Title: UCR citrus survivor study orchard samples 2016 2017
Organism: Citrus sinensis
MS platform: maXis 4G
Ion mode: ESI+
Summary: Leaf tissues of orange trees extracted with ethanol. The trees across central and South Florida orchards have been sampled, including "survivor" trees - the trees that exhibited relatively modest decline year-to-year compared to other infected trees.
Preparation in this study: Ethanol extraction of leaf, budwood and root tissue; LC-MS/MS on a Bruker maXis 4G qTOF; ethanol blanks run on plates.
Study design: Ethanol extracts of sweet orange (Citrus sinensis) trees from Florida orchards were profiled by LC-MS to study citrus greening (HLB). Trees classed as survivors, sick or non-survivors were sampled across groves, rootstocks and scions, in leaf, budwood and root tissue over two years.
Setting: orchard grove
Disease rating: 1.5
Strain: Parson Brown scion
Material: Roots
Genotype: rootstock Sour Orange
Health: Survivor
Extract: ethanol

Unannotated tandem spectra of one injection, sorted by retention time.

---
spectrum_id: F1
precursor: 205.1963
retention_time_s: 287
Mz: [129.003, 135.120, 149.133, 168.054, 170.033, 173.031, 175.039, 179.033, 183.054, 205.194]
height: [0.243, 0.451, 0.389, 0.271, 0.646, 0.340, 0.354, 0.243, 0.257, 1.000]

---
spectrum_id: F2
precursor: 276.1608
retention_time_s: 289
Mz: [145.062, 177.060, 198.926, 207.085, 214.099, 224.101, 232.096, 264.091, 268.062, 273.090]
height: [0.667, 0.406, 0.396, 0.522, 0.441, 0.604, 0.622, 0.423, 0.414, 1.000]

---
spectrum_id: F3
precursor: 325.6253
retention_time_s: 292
Mz: [113.963, 157.069, 205.198, 227.086, 259.099, 264.229, 282.103, 285.117, 297.116, 302.089]
height: [0.699, 0.330, 0.369, 0.408, 0.543, 1.000, 0.864, 0.748, 0.738, 0.534]

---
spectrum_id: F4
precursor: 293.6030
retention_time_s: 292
Mz: [95.015, 195.068, 230.101, 251.063, 253.172, 274.078, 282.097, 283.100, 285.103, 290.087]
height: [0.151, 0.294, 0.176, 0.526, 0.184, 0.204, 1.000, 0.204, 0.282, 0.176]

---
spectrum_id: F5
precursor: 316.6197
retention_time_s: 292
Mz: [149.060, 199.071, 251.096, 268.095, 273.085, 282.095, 291.097, 294.103, 305.112]
height: [0.086, 0.049, 0.057, 0.089, 0.068, 1.000, 0.061, 0.122, 0.049]

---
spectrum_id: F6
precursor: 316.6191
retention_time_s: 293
Mz: [149.061, 197.134, 229.103, 268.101, 273.093, 281.105, 282.095, 294.103, 305.117, 315.085]
height: [0.485, 0.138, 0.155, 0.222, 0.252, 0.178, 1.000, 0.367, 0.205, 0.128]

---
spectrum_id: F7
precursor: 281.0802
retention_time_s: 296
Mz: [105.034, 134.065, 144.081, 145.083, 221.011, 257.099, 258.071, 272.075, 279.148, 281.078]
height: [0.140, 0.144, 0.583, 0.124, 0.126, 0.099, 0.090, 0.081, 0.133, 1.000]

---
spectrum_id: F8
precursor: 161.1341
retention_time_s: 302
Mz: [81.072, 85.026, 91.057, 93.067, 97.972, 105.070, 119.084, 141.963, 146.108, 161.134]
height: [0.076, 0.112, 0.104, 0.064, 0.128, 0.520, 0.080, 0.112, 0.120, 1.000]

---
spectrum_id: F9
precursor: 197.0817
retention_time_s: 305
Mz: [133.063, 138.953, 143.084, 158.004, 161.035, 164.047, 171.118, 174.974, 179.063, 197.079]
height: [0.219, 0.190, 0.257, 0.462, 0.267, 0.219, 0.195, 1.000, 0.576, 0.967]

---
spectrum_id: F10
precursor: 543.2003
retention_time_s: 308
Mz: [210.093, 274.308, 281.085, 283.096, 284.095, 431.920, 454.935, 498.512, 507.497, 509.992]
height: [0.054, 0.049, 0.067, 1.000, 0.086, 0.049, 0.078, 0.070, 0.202, 0.075]

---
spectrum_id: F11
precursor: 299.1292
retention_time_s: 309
Mz: [167.076, 189.055, 210.094, 215.072, 244.062, 257.115, 269.071, 281.123, 286.078, 287.081]
height: [0.732, 0.938, 0.547, 0.369, 0.363, 0.810, 0.369, 0.637, 0.369, 1.000]

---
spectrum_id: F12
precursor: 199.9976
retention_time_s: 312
Mz: [125.000, 158.967, 169.060, 176.015, 176.982, 178.114, 194.909, 194.989, 195.020, 199.996]
height: [0.187, 0.175, 0.151, 0.242, 1.000, 0.175, 0.139, 0.222, 0.131, 0.583]
